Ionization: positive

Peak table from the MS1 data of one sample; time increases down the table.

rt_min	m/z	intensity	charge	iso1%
16.62	146.978	2.8e1	-	-
16.62	485.358	2.8e1	-	-
16.62	699.633	2.4e1	-	-
16.63	610.613	6.4e1	-	-
16.63	664.663	5.7e1	-	-
16.63	666.656	4.8e1	-	-
16.63	621.599	4.8e1	-	-
16.63	649.638	4.7e1	-	-
16.63	619.586	4.6e1	-	-
16.63	563.526	3.8e1	-	-
16.63	229.141	3.3e1	-	-
16.63	575.528	3.3e1	-	-
16.63	696.650	3.1e1	-	-
16.63	539.532	2.9e1	-	-
16.63	732.728	2.8e1	-	-
16.63	484.480	2.2e1	-	-
16.63	754.709	2.1e1	-	-
16.63	644.608	5.0e1	-	-
16.63	550.536	4.7e1	-	-
16.63	560.518	3.6e1	-	-
16.63	700.651	2.9e1	-	-
16.63	521.486	2.4e1	-	-
16.63	555.555	2.4e1	-	-
16.64	618.588	6.6e1	-	-
16.64	436.342	6.4e1	-	-
16.64	265.962	5.4e1	-	-
16.64	672.624	4.6e1	-	-
16.64	663.655	4.1e1	-	-
16.64	730.719	2.4e1	-	-
16.64	399.302	2.0e1	-	-
16.65	167.035	4.4e1	-	-
16.65	429.243	4.3e1	-	-
16.65	536.522	3.9e1	-	-
16.65	600.544	3.7e1	-	-
16.65	261.146	2.7e1	-	-
16.65	572.517	2.7e1	-	-
16.65	689.667	2.7e1	-	-
16.65	597.624	2.4e1	-	-
16.65	726.698	2.1e1	-	-
16.66	279.159	6.3e1	-	-
16.66	567.566	3.5e1	-	-
16.66	103.958	2.3e1	-	-
16.66	170.098	1.8e1	-	-
16.67	783.576	6.7e1	-	-
16.67	678.685	5.7e1	-	-
16.67	552.540	5.7e1	-	-
16.67	658.630	4.8e1	-	-
16.67	666.678	3.8e1	-	-
16.67	597.611	2.8e1	-	-
16.67	537.515	2.7e1	-	-
16.67	752.719	2.0e1	-	-
16.68	560.507	3.4e1	-	-
16.68	613.553	2.8e1	-	-
16.68	706.722	2.6e1	-	-
16.68	585.501	1.9e1	-	-
16.68	610.628	5.5e1	-	-
16.68	526.527	4.1e1	-	-
16.68	643.579	3.3e1	-	-
16.68	430.918	3.2e1	-	-
16.68	509.475	2.4e1	-	-
16.68	693.701	2.4e1	-	-
16.68	419.314	1.8e1	-	-
16.68	639.557	1.8e1	-	-
16.69	550.526	4.9e1	-	-
16.69	661.631	4.7e1	-	-
16.69	574.529	4.2e1	-	-
16.69	579.568	4.1e1	-	-
16.69	702.685	3.9e1	-	-
16.69	589.548	3.7e1	-	-
16.69	720.699	3.5e1	-	-
16.69	665.660	3.3e1	-	-
16.69	523.503	2.7e1	-	-
16.69	736.686	1.9e1	-	-
16.69	484.483	1.8e1	-	-
16.70	566.564	6.2e1	-	-
16.70	652.673	4.7e1	-	-
16.70	656.600	4.0e1	-	-
16.70	565.552	3.7e1	-	-
16.70	684.644	3.5e1	-	-
16.70	542.552	2.8e1	-	-
16.70	539.531	2.7e1	-	-
16.70	559.504	2.2e1	-	-
16.70	443.333	2.1e1	-	-
16.70	507.460	1.8e1	-	-
16.71	564.541	5.9e1	-	-
16.71	577.541	5.0e1	-	-
16.71	623.623	4.5e1	-	-
16.71	637.643	4.4e1	-	-
16.71	540.550	4.3e1	-	-
16.71	645.605	4.2e1	-	-
16.71	629.577	3.3e1	-	-
16.71	714.687	3.0e1	-	-
16.71	722.716	2.9e1	-	-
16.71	430.913	2.5e1	-	-
16.71	532.481	2.3e1	-	-
16.72	658.617	4.8e1	-	-
16.72	628.575	3.7e1	-	-
16.72	523.488	2.0e1	-	-
16.72	571.484	1.6e1	-	-
16.73	614.563	3.5e1	-	-
16.73	512.520	3.4e1	-	-
16.73	758.718	2.7e1	-	-
16.73	738.691	2.4e1	-	-
16.74	590.570	5.4e1	-	-
16.74	692.679	5.3e1	-	-
16.74	602.557	4.5e1	-	-
16.74	664.659	6.0e1	-	-
16.74	554.562	5.4e1	-	-
16.74	617.576	4.1e1	-	-
16.74	716.693	3.5e1	-	-
16.74	643.592	3.4e1	-	-
16.74	600.548	3.2e1	-	-
16.74	520.484	2.7e1	-	-
16.74	573.499	2.5e1	-	-
16.74	558.512	2.4e1	-	-
16.74	619.439	1.6e1	-	-
16.75	589.538	4.2e1	-	-
16.75	665.667	4.2e1	-	-
16.75	615.557	3.8e1	-	-
16.75	102.130	2.7e1	-	-
16.75	599.510	2.5e1	-	-
16.75	727.676	2.5e1	-	-
16.75	401.934	2.0e1	-	-
16.76	678.677	5.5e1	-	-
16.76	633.609	5.0e1	-	-
16.76	704.684	4.4e1	-	-
16.76	601.538	3.3e1	-	-
16.76	653.666	2.6e1	-	-
16.76	535.498	2.5e1	-	-
16.77	648.645	7.2e1	-	-
16.77	635.620	5.5e1	-	-
16.77	102.088	2.2e1	-	-
16.77	776.761	2.1e1	-	-
16.77	362.930	2.1e1	-	-
16.77	494.472	2.1e1	-	-
16.77	509.480	2.0e1	-	-
16.77	739.692	1.8e1	-	-
16.77	505.455	1.6e1	-	-
16.78	654.613	4.5e1	-	-
16.78	692.694	4.5e1	-	-
16.78	642.588	4.3e1	-	-
16.78	129.989	3.9e1	-	-
16.78	215.125	3.1e1	-	-
16.78	544.470	1.7e1	-	-
16.79	618.595	7.3e1	-	-
16.79	602.551	4.9e1	-	-
16.79	542.114	3.7e1	-	-
16.79	645.596	3.7e1	-	-
16.79	629.560	3.0e1	-	-
16.79	549.514	2.9e1	-	-
16.79	471.329	2.2e1	-	-
16.79	265.961	5.5e1	-	-
16.79	690.673	5.2e1	-	-
16.79	541.121	5.1e1	1	52
16.79	672.630	4.5e1	-	-
16.79	520.479	2.8e1	-	-
16.79	419.320	2.3e1	-	-
16.79	362.923	1.9e1	-	-
16.80	604.572	6.2e1	-	-
16.80	576.538	5.3e1	-	-
16.80	577.550	3.6e1	-	-
16.80	487.375	2.8e1	-	-
16.80	569.581	2.8e1	-	-
16.81	659.607	4.2e1	-	-
16.81	441.301	4.2e1	-	-
16.81	586.523	3.3e1	-	-
16.81	621.446	3.3e1	-	-
16.82	678.688	4.8e1	-	-
16.82	591.553	4.3e1	-	-
16.82	526.537	3.2e1	-	-
16.82	561.513	3.2e1	-	-
16.82	543.120	2.4e1	-	-
16.83	590.559	7.2e1	-	-
16.83	658.613	4.8e1	-	-
16.83	704.699	4.3e1	-	-
16.83	553.544	3.9e1	-	-
16.83	510.501	3.9e1	-	-
16.83	534.502	3.7e1	-	-
16.83	512.512	3.5e1	-	-
16.83	572.517	3.0e1	-	-
16.84	604.582	7.4e1	-	-
16.84	582.596	6.6e1	-	-
16.84	638.644	5.8e1	-	-
16.84	391.280	5.4e1	-	-
16.84	588.545	5.1e1	-	-
16.84	562.531	4.9e1	-	-
16.84	614.554	3.9e1	-	-
16.84	508.478	3.1e1	-	-
16.84	748.732	2.8e1	-	-
16.84	573.514	2.7e1	-	-
16.84	626.556	2.6e1	-	-
16.84	542.574	2.1e1	-	-
16.85	226.953	6.9e1	-	-
16.85	652.663	5.8e1	-	-
16.85	663.648	4.4e1	-	-
16.85	560.509	3.7e1	-	-
16.85	565.549	3.5e1	-	-
16.85	546.489	3.1e1	-	-
16.85	532.476	2.3e1	-	-
16.85	750.690	2.0e1	-	-
16.85	469.923	1.7e1	-	-
16.85	596.607	6.3e1	-	-
16.85	391.283	6.0e1	-	-
16.85	674.650	5.8e1	-	-
16.85	644.612	5.6e1	-	-
16.85	686.654	4.3e1	-	-
16.85	627.555	3.3e1	-	-
16.85	687.643	3.2e1	-	-
16.85	587.515	3.0e1	-	-
16.85	102.128	2.7e1	-	-
16.85	745.687	2.3e1	-	-
16.85	521.487	2.2e1	-	-
16.86	672.642	5.5e1	-	-
16.86	595.597	5.2e1	-	-
16.86	673.629	4.3e1	-	-
16.86	601.541	3.9e1	-	-
16.86	655.595	3.1e1	-	-
16.86	671.620	3.0e1	-	-
16.86	759.702	2.4e1	-	-
16.86	436.351	2.2e1	-	-
16.87	393.298	5.3e1	-	-
16.87	540.545	5.1e1	-	-
16.87	427.292	4.5e1	-	-
16.87	684.647	3.9e1	-	-
16.87	583.606	3.2e1	-	-
16.87	746.722	3.0e1	-	-
16.87	723.663	2.8e1	-	-
16.87	304.974	2.6e1	-	-
16.87	171.147	1.9e1	-	-
16.88	662.647	6.8e1	-	-
16.88	568.577	6.0e1	-	-
16.88	660.626	5.8e1	-	-
16.88	551.527	3.6e1	-	-
16.88	559.493	3.3e1	-	-
16.88	229.142	2.9e1	-	-
16.89	680.675	5.9e1	-	-
16.89	593.576	5.2e1	-	-
16.89	600.549	4.1e1	-	-
16.89	738.693	3.0e1	1	69
16.89	537.509	3.0e1	-	-
16.89	625.646	2.8e1	-	-
16.89	711.647	2.5e1	-	-
16.90	441.305	4.2e1	-	-
16.90	641.573	3.8e1	-	-
16.90	523.486	3.4e1	-	-
16.90	430.916	2.7e1	-	-
16.90	561.513	2.6e1	-	-
16.90	555.565	2.5e1	-	-
16.90	610.621	6.2e1	-	-
16.90	638.653	5.6e1	-	-
16.90	623.622	5.0e1	-	-
16.90	712.663	2.7e1	-	-
16.90	362.927	2.4e1	-	-
16.90	738.713	2.2e1	-	-
16.90	597.499	2.0e1	-	-
16.91	618.587	7.5e1	-	-
16.91	538.534	5.9e1	-	-
16.91	633.602	5.3e1	-	-
16.91	631.586	5.2e1	-	-
16.91	617.569	4.7e1	-	-
16.91	694.685	4.5e1	-	-
16.91	531.391	2.2e1	-	-
16.91	482.472	2.1e1	-	-
16.91	401.937	2.0e1	-	-
16.91	484.490	1.8e1	-	-
16.91	515.344	1.7e1	-	-
16.92	602.555	5.4e1	-	-
16.92	614.560	4.2e1	-	-
16.92	730.703	3.8e1	-	-
16.92	537.519	2.9e1	-	-
16.92	587.532	2.8e1	-	-
16.92	584.608	2.7e1	-	-
16.92	557.485	2.3e1	-	-
16.93	596.596	6.7e1	-	-
16.93	581.578	4.2e1	-	-
16.93	642.584	3.9e1	-	-
16.93	629.574	3.5e1	-	-
16.93	615.553	3.4e1	-	-
16.93	655.580	3.4e1	-	-
16.93	711.658	2.4e1	-	-
16.93	542.570	2.3e1	-	-
16.94	664.664	6.5e1	-	-
16.94	562.531	6.2e1	-	-
16.94	624.631	5.9e1	-	-
16.94	548.508	3.9e1	-	-
16.94	665.676	3.9e1	-	-
16.94	709.687	3.4e1	-	-
16.94	685.637	3.0e1	-	-
16.94	547.501	3.0e1	-	-
16.94	597.610	2.9e1	-	-
16.94	525.522	2.8e1	-	-
16.94	726.688	2.4e1	-	-
16.95	602.563	6.0e1	-	-
16.95	568.570	5.6e1	-	-
16.95	538.526	5.0e1	-	-
16.95	554.561	5.0e1	-	-
16.95	714.678	3.7e1	-	-
16.95	728.698	3.2e1	-	-
16.96	590.567	5.5e1	-	-
16.96	565.550	4.9e1	-	-
16.96	567.563	4.1e1	-	-
16.96	549.513	3.3e1	-	-
16.96	561.502	3.2e1	-	-
16.96	599.534	2.8e1	-	-
16.96	583.594	2.7e1	-	-
16.96	571.479	2.6e1	-	-
16.96	442.294	2.1e1	-	-
16.96	710.166	7.0e1	-	-
16.96	657.609	3.8e1	-	-
16.96	573.508	2.7e1	-	-
16.97	703.218	7.6e1	-	-
16.97	716.224	3.1e1	-	-
16.97	952.605	2.3e1	-	-
16.97	821.537	2.2e1	-	-
16.98	658.613	5.2e1	-	-
16.98	666.683	5.0e1	-	-
16.98	614.538	4.6e1	-	-
16.98	633.626	3.5e1	-	-
16.98	975.558	2.8e1	-	-
16.98	598.622	2.3e1	-	-
16.98	254.246	2.0e1	-	-
16.98	792.624	1.9e1	-	-
16.99	303.305	5.8e1	-	-
16.99	702.680	3.7e1	-	-
16.99	928.547	2.0e1	-	-
17.00	284.186	5.4e1	-	-
17.00	1027.559	5.4e1	1	55
17.00	193.157	3.4e1	-	-
17.00	651.657	3.4e1	-	-
17.01	374.305	3.9e1	-	-
17.01	557.485	2.6e1	-	-
17.01	693.578	2.0e1	-	-
17.01	175.147	3.0e1	-	-
17.02	615.540	3.9e1	-	-
17.02	671.631	3.2e1	-	-
17.02	720.731	3.2e1	-	-
17.02	779.499	2.5e1	-	-
17.03	631.584	3.6e1	-	-
17.03	546.493	3.4e1	-	-
17.03	752.710	3.3e1	-	-
17.03	541.560	1.8e1	-	-
17.04	915.462	2.8e1	1	69
17.04	182.189	2.4e1	-	-
17.04	102.087	2.4e1	-	-
17.04	715.682	2.1e1	-	-
17.05	562.525	6.4e1	-	-
17.05	661.635	6.1e1	-	-
17.05	593.582	5.6e1	-	-
17.05	579.558	5.2e1	-	-
17.05	642.598	4.4e1	-	-
17.05	684.638	4.4e1	-	-
17.05	560.512	4.2e1	-	-
17.05	639.646	4.1e1	-	-
17.05	600.541	3.9e1	-	-
17.05	689.674	3.6e1	-	-
17.05	443.323	3.5e1	-	-
17.05	507.453	2.6e1	-	-
17.05	585.508	2.6e1	-	-
17.05	427.301	2.3e1	-	-
17.05	469.919	2.2e1	-	-
17.06	678.667	7.6e1	-	-
17.06	609.612	6.1e1	-	-
17.06	605.572	6.1e1	-	-
17.06	589.547	5.7e1	-	-
17.06	575.522	5.0e1	-	-
17.06	717.697	3.8e1	-	-
17.06	655.602	3.4e1	-	-
17.06	523.502	3.3e1	-	-
17.06	707.723	3.2e1	-	-
17.06	414.268	3.0e1	-	-
17.06	528.540	2.5e1	-	-
17.06	498.506	2.4e1	-	-
17.06	656.608	5.2e1	-	-
17.06	617.570	4.8e1	-	-
17.06	583.590	3.9e1	-	-
17.06	683.623	3.6e1	-	-
17.06	669.606	3.5e1	-	-
17.06	723.688	3.4e1	-	-
17.06	854.459	3.3e1	-	-
17.06	229.139	3.3e1	-	-
17.06	601.533	3.1e1	-	-
17.06	547.498	2.5e1	-	-
17.07	630.590	7.0e1	-	-
17.07	680.665	6.6e1	-	-
17.07	554.555	6.5e1	-	-
17.07	621.605	6.4e1	-	-
17.07	677.655	6.1e1	-	-
17.07	663.664	5.3e1	-	-
17.07	560.521	4.5e1	-	-
17.07	629.567	4.0e1	-	-
17.07	508.482	3.2e1	-	-
17.07	532.493	3.0e1	-	-
17.07	430.924	2.9e1	-	-
17.07	494.457	2.7e1	-	-
17.07	368.388	1.9e1	-	-
17.08	676.660	8.0e1	-	-
17.08	602.560	7.1e1	-	-
17.08	607.597	6.6e1	-	-
17.08	600.550	6.4e1	-	-
17.08	673.638	4.5e1	-	-
